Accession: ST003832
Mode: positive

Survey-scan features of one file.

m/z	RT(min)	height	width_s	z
175.071	11.37	1.5e5	16	-
135.042	11.37	1.4e5	18	-
906.371	11.37	1.2e5	18	-
619.821	11.37	1.2e5	31	2
200.066	11.37	1.1e5	18	-
768.005	11.37	7.7e4	27	-
767.083	11.37	7.5e4	37	-
367.055	11.37	7.2e4	15	-
313.175	11.37	4.7e4	40	-
241.056	11.40	1.1e5	18	-
319.113	11.40	8.6e4	19	-
462.978	11.40	6.9e4	25	-
825.922	11.40	6.0e4	9	-
449.076	11.40	4.2e4	9	-
883.055	11.40	4.2e4	9	-
182.006	11.40	4.1e4	13	-
431.101	11.42	4.8e5	13	1
827.754	11.42	2.8e5	24	1
621.692	11.42	1.8e5	10	-
907.369	11.42	1.2e5	19	-
134.052	11.42	6.9e4	15	-
376.060	11.42	4.9e4	10	-
333.057	11.42	4.9e4	13	-
158.081	11.42	4.2e4	87	-
243.026	11.42	4.1e4	6	-
376.072	11.44	3.8e5	16	-
156.027	11.44	3.2e5	19	-
434.105	11.44	2.4e5	13	-
377.068	11.44	2.1e5	15	-
828.922	11.44	1.9e5	12	-
375.075	11.44	1.8e5	16	-
362.119	11.44	1.6e5	16	-
160.043	11.44	1.4e5	9	-
177.045	11.44	9.9e4	10	-
134.003	11.44	8.8e4	19	-
240.059	11.44	8.4e4	16	-
832.254	11.44	6.8e4	10	-
177.984	11.44	6.5e4	19	-
222.011	11.44	6.2e4	12	-
713.076	11.44	5.1e4	32	-
184.108	11.44	4.6e4	78	-
237.196	11.44	4.1e4	324	-
134.040	11.47	1.7e5	16	-
364.113	11.47	1.4e5	16	-
203.150	11.47	1.1e5	21	-
907.550	11.47	6.6e4	21	-
262.139	11.47	6.2e4	10	-
176.987	11.47	4.8e4	21	-
221.014	11.47	4.5e4	12	-
205.086	11.47	4.4e4	10	-
99.007	11.47	4.1e4	13	-
621.442	11.49	2.5e5	35	-
484.276	11.49	1.6e5	16	-
429.036	11.49	9.2e4	24	-
175.090	11.49	4.7e4	238	-
827.921	11.52	4.9e5	24	3
710.505	11.52	4.1e5	25	-
993.304	11.52	2.9e5	16	1
375.114	11.52	2.0e5	16	-
472.074	11.52	2.0e5	16	-
84.044	11.52	1.7e5	10	-
290.145	11.52	1.0e5	15	-
621.066	11.52	9.9e4	22	-
621.943	11.52	8.0e4	22	-
829.257	11.52	7.8e4	13	-
78.881	11.52	5.7e4	18	-
414.950	11.52	5.6e4	28	-
212.084	11.52	4.8e4	33	-
126.055	11.52	4.4e4	44	-
537.166	11.52	4.3e4	197	-
164.143	11.52	4.1e4	23	-
828.422	11.54	4.8e5	27	-
709.647	11.54	4.2e5	21	1
993.505	11.54	3.5e5	16	-
343.053	11.54	3.0e5	13	-
621.317	11.54	2.9e5	22	2
621.192	11.54	2.4e5	17	-
993.905	11.54	2.2e5	18	-
994.105	11.54	1.5e5	19	-
363.150	11.54	1.5e5	13	-
350.155	11.54	1.4e5	15	-
631.169	11.54	1.3e5	10	-
226.180	11.54	1.3e5	422	-
287.087	11.54	1.1e5	12	-
404.025	11.54	1.1e5	16	-
365.069	11.54	9.4e4	18	-
405.022	11.54	8.7e4	13	-
360.113	11.54	7.9e4	16	-
406.019	11.54	5.1e4	15	-
706.654	11.57	5.2e4	15	-
320.108	11.57	4.0e4	9	-
993.705	11.59	3.0e5	16	-
621.567	11.59	2.0e5	27	-
263.087	11.62	1.0e5	15	-
993.104	11.62	7.9e4	30	-
994.506	11.62	6.6e4	26	-
408.106	11.62	5.5e4	15	-
294.082	11.62	4.6e4	43	-
447.018	11.64	4.5e5	23	1
446.022	11.64	1.2e5	20	-
710.791	11.64	1.2e5	24	-
469.000	11.64	8.8e4	24	-
225.071	11.64	6.8e4	21	-
392.968	11.64	4.8e4	21	-
308.072	11.64	4.3e4	41	-
462.992	11.67	1.8e5	15	1
394.090	11.67	1.4e5	17	-
131.047	11.67	6.6e4	35	-
410.073	11.67	4.7e4	23	-
388.087	11.67	4.1e4	12	-
212.105	11.67	4.0e4	18	-
712.647	11.69	1.4e5	38	-
330.029	11.69	1.1e5	27	-
230.027	11.69	4.8e4	17	-
461.995	11.69	4.1e4	15	-
180.087	11.72	4.8e5	71	-
246.985	11.72	4.7e5	18	1
181.008	11.72	4.1e5	21	-
252.993	11.72	3.8e5	24	-
84.044	11.72	1.4e5	37	-
190.035	11.72	6.0e4	23	-
304.077	11.72	5.7e4	14	-
297.056	11.72	5.6e4	18	-
355.026	11.72	5.5e4	20	-
208.045	11.72	4.9e4	23	-
291.082	11.72	4.9e4	14	-
215.066	11.72	4.9e4	20	-
232.042	11.72	4.7e4	15	-
177.087	11.72	4.4e4	32	-
308.109	11.72	4.2e4	23	-
334.984	11.72	4.2e4	21	-
395.084	11.72	4.1e4	9	-
290.098	11.74	2.9e5	17	1
338.071	11.74	2.5e5	17	1
311.112	11.74	1.1e5	15	-
249.071	11.74	8.8e4	26	-
268.967	11.74	7.1e4	30	-
196.982	11.74	6.4e4	20	-
313.064	11.74	5.8e4	12	-
746.098	11.74	5.5e4	18	-
408.006	11.74	4.4e4	21	-
350.072	11.74	3.9e4	23	-
482.997	11.77	1.3e5	18	-
343.084	11.77	1.2e5	12	-
362.062	11.77	1.1e5	11	-
351.066	11.77	7.1e4	14	-
712.361	11.79	2.7e5	33	-
830.922	11.79	1.6e5	50	-
623.442	11.79	7.8e4	32	-
623.191	11.79	7.2e4	21	2
712.933	11.79	4.9e4	21	-
712.218	11.82	2.7e5	32	-
364.098	11.82	8.8e4	15	-
344.108	11.82	7.9e4	14	-
831.422	11.82	5.2e4	36	3
712.504	11.85	2.4e5	21	-
270.148	11.85	2.2e5	58	-
712.075	11.85	2.1e5	27	-
238.038	11.85	2.1e5	11	-
175.181	11.85	8.6e4	51	-
831.254	11.85	7.8e4	15	2
205.191	11.85	4.4e4	191	-
711.931	11.87	8.8e4	27	-
712.790	11.87	8.1e4	29	-
157.170	11.87	6.5e4	114	-
172.024	11.87	5.8e4	15	-
179.048	11.87	5.1e4	35	-
997.106	11.87	4.2e4	34	-
164.103	11.92	2.4e5	25	-
618.163	11.92	1.0e5	15	-
996.705	11.92	6.4e4	39	-
146.165	11.92	5.8e4	23	-
250.051	11.92	5.2e4	27	-
651.114	11.95	1.1e5	14	1
623.317	11.95	8.1e4	9	-
231.043	11.95	8.0e4	17	-
484.116	11.95	5.5e4	12	-
70.570	11.95	4.8e4	11	-
324.085	11.95	3.9e4	15	-
641.148	11.97	1.9e5	15	1
657.123	11.97	1.3e5	18	1
613.106	11.97	5.4e4	14	-
613.199	11.97	4.8e4	12	-
669.078	12.00	2.4e5	17	1
307.083	12.00	2.3e5	17	2
831.088	12.00	1.0e5	47	-
590.089	12.00	1.0e5	17	1
195.025	12.00	8.1e4	15	-
623.567	12.00	7.7e4	35	-
259.092	12.00	5.8e4	12	-
298.187	12.00	5.0e4	15	-
675.086	12.00	4.5e4	15	-
519.179	12.00	3.9e4	23	-
188.176	12.02	5.1e5	85	1
262.050	12.02	3.7e5	31	-
248.076	12.02	1.9e5	17	-
454.096	12.02	9.8e4	14	-
278.087	12.02	8.6e4	14	-
270.058	12.02	5.4e4	15	-
207.109	12.02	5.4e4	15	-
612.126	12.02	5.1e4	17	-
236.051	12.02	4.6e4	12	-
456.090	12.02	4.1e4	11	-
464.096	12.05	2.9e5	38	1
117.114	12.08	7.5e4	17	-
340.027	12.08	4.7e4	43	-
263.087	12.10	4.1e5	14	1
380.075	12.10	1.0e5	14	-
247.056	12.10	5.9e4	17	-
361.087	12.10	3.9e4	14	-
249.071	12.13	2.6e5	14	-
245.076	12.13	1.3e5	12	-
322.077	12.13	5.1e4	11	-
548.970	12.15	1.7e5	19	1
506.944	12.15	1.2e5	17	-
428.083	12.15	5.3e4	20	-
711.125	12.15	4.8e4	23	-
507.941	12.18	1.0e5	17	-
444.031	12.20	3.9e5	23	-
547.972	12.20	1.9e5	19	-
507.956	12.20	1.3e5	29	-
323.058	12.20	1.2e5	12	-
445.027	12.20	1.1e5	17	-
524.970	12.20	6.8e4	19	1
508.942	12.20	5.6e4	17	1
529.939	12.20	5.1e4	25	-
97.029	12.20	5.1e4	20	-
97.027	12.20	4.4e4	20	-
364.098	12.23	4.0e5	14	1
506.958	12.23	1.7e5	29	-
367.093	12.23	1.2e5	45	-
363.050	12.23	1.2e5	14	-
201.039	12.23	8.7e4	17	-
215.081	12.23	7.3e4	12	-
523.972	12.23	7.0e4	19	-
338.064	12.23	6.8e4	14	-
194.016	12.23	6.1e4	12	-
528.941	12.23	5.1e4	29	-
447.022	12.26	1.1e5	25	-
365.082	12.26	7.6e4	12	-
466.013	12.26	5.6e4	20	-
386.080	12.26	3.9e4	15	-
142.939	12.28	6.4e4	15	-
292.981	12.28	5.7e4	14	-
152.057	12.28	4.5e4	37	-
310.008	12.31	1.3e5	14	-
384.077	12.33	2.1e5	17	1
189.160	12.33	1.7e5	22	-
389.032	12.33	1.4e5	15	1
307.077	12.33	7.8e4	15	-
314.963	12.36	4.1e4	19	-
322.992	12.38	4.4e4	23	-
215.016	12.41	5.2e4	14	-
264.071	12.41	4.6e4	19	-
341.002	12.44	7.4e4	25	-
483.991	12.49	3.7e5	20	-
369.249	12.49	1.8e5	23	1
485.986	12.49	1.7e5	19	1
606.084	12.49	1.3e5	14	1
505.974	12.49	5.1e4	15	-
484.989	12.51	2.9e5	20	-
505.960	12.51	6.5e4	20	-
356.075	12.51	5.3e4	12	-
116.071	12.54	2.9e5	19	-
115.087	12.54	7.2e4	17	-
88.038	12.59	6.1e4	12	-
384.053	12.59	4.9e4	32	-
362.071	12.59	4.1e4	26	-
130.050	12.64	4.7e5	9	1
307.089	12.64	3.5e5	14	-
438.182	12.64	1.1e5	14	-
136.039	12.64	5.7e4	15	-
271.006	12.64	5.1e4	17	-
517.181	12.64	4.8e4	11	-
364.146	12.67	2.7e5	14	1
288.082	12.67	2.1e5	14	1
289.066	12.67	2.1e5	14	1
159.040	12.67	2.0e5	14	-
70.350	12.67	1.5e5	12	-
188.055	12.67	1.5e5	28	-
649.134	12.67	1.1e5	12	1
88.039	12.67	1.1e5	11	-
409.156	12.67	1.1e5	14	-
245.077	12.67	9.0e4	14	-
655.143	12.67	8.2e4	12	-
266.050	12.67	5.6e4	15	-
270.071	12.67	4.7e4	12	-
425.151	12.67	4.5e4	17	-
70.349	12.67	4.2e4	14	-
351.150	12.69	3.1e5	15	1
539.163	12.69	1.4e5	15	1
329.071	12.69	1.1e5	19	-
598.074	12.69	1.0e5	14	1
476.198	12.69	8.5e4	14	1
185.056	12.69	5.1e4	15	-
292.988	12.72	1.1e5	23	-
350.056	12.74	2.1e5	19	-
369.088	12.74	5.6e4	15	-
372.038	12.77	4.4e4	22	-
424.101	12.82	2.5e5	12	1
199.143	12.82	6.0e4	26	-
446.083	12.85	4.8e4	14	-
144.102	12.87	3.4e5	22	-
340.063	12.87	6.1e4	36	-
255.097	12.93	7.2e4	53	-
328.057	12.95	2.0e5	14	1
146.165	12.95	1.4e5	22	-
330.072	12.95	7.7e4	75	-
177.033	12.95	4.0e4	17	-
309.079	13.08	1.3e5	20	-
548.973	13.13	6.6e4	17	-
567.965	13.13	5.1e4	20	-
526.989	13.16	3.4e5	22	1
545.981	13.16	1.5e5	22	1
589.984	13.16	6.8e4	23	1
562.993	13.16	6.1e4	31	1
546.966	13.16	5.2e4	19	-
588.991	13.16	4.8e4	22	-
988.940	13.18	5.3e4	9	-
988.823	13.21	9.4e4	9	-
563.975	13.21	5.1e4	26	1
567.948	13.21	4.8e4	26	-
586.994	13.24	1.5e5	25	1
545.966	13.24	1.1e5	28	-
467.108	13.24	8.5e4	14	-
598.068	13.24	5.4e4	16	1
139.018	13.26	8.6e4	239	-
988.528	13.26	7.1e4	36	-
180.044	13.26	4.7e4	107	-
152.057	13.31	9.5e4	53	-
177.087	13.31	8.3e4	30	-
988.764	13.34	9.1e4	26	-
988.882	13.34	6.3e4	16	1
988.589	13.49	8.9e4	33	-
152.047	13.49	4.4e4	410	-
780.063	13.52	4.8e4	9	-
952.520	13.55	4.2e4	26	-
246.181	13.57	5.2e5	17	1
199.091	13.57	1.4e5	20	-
136.100	13.57	1.1e5	19	-
129.102	13.57	8.1e4	28	-
988.648	13.57	7.5e4	11	-
84.081	13.57	4.6e4	23	-
154.124	13.60	2.7e5	20	-
90.094	13.60	9.2e4	20	-
988.704	13.60	8.5e4	20	-
715.057	13.60	8.0e4	8	-
154.130	13.60	7.3e4	16	-
988.411	13.60	6.1e4	22	-
191.077	13.60	4.6e4	20	-
177.109	13.62	1.0e5	20	-
714.474	13.62	8.6e4	16	-
366.214	13.62	6.9e4	17	-
715.307	13.62	5.0e4	37	-
988.470	13.62	4.9e4	16	-
857.167	13.65	4.7e4	40	-
779.608	13.70	1.6e5	37	-
779.517	13.73	1.5e5	34	-
779.425	13.73	1.3e5	33	-
779.699	13.73	1.1e5	37	-
779.971	13.73	8.3e4	14	-
857.267	13.73	7.3e4	22	-
952.632	13.73	6.1e4	9	-
780.153	13.73	5.0e4	42	-
714.641	13.75	2.1e5	39	-
714.808	13.75	1.7e5	37	-
234.982	13.75	9.8e4	16	-
102.055	13.78	2.4e5	157	-
101.071	13.78	1.6e5	104	-
714.557	13.78	1.5e5	45	-
779.334	13.78	1.2e5	28	-
176.139	13.78	1.2e5	37	-
779.790	13.78	1.0e5	45	-
715.224	13.78	5.8e4	22	-
857.968	13.78	4.8e4	23	-
857.768	13.81	7.1e4	22	-
100.087	13.81	4.0e4	149	-
70.065	13.83	5.5e4	8	-
779.881	13.86	1.0e5	37	-
857.568	13.86	8.6e4	34	-
714.725	13.88	2.2e5	34	-
360.032	13.88	9.9e4	14	1
828.256	13.91	4.6e4	11	-
367.134	13.91	4.3e4	14	-
347.071	13.93	9.0e4	17	-
175.108	13.93	7.9e4	26	-
857.669	13.93	6.6e4	34	-
388.022	13.93	6.6e4	17	-
665.127	13.93	5.4e4	9	-
857.868	13.93	4.9e4	17	-
276.071	13.93	4.7e4	12	-
97.991	13.93	4.5e4	366	-
157.108	13.93	4.5e4	8	-
366.040	13.96	2.1e5	15	1
304.066	13.96	1.5e5	15	-
857.468	13.96	1.2e5	29	-
857.367	13.96	1.1e5	31	-
75.075	13.96	6.4e4	8	-
138.105	13.96	6.4e4	8	-
385.072	13.96	4.1e4	14	-
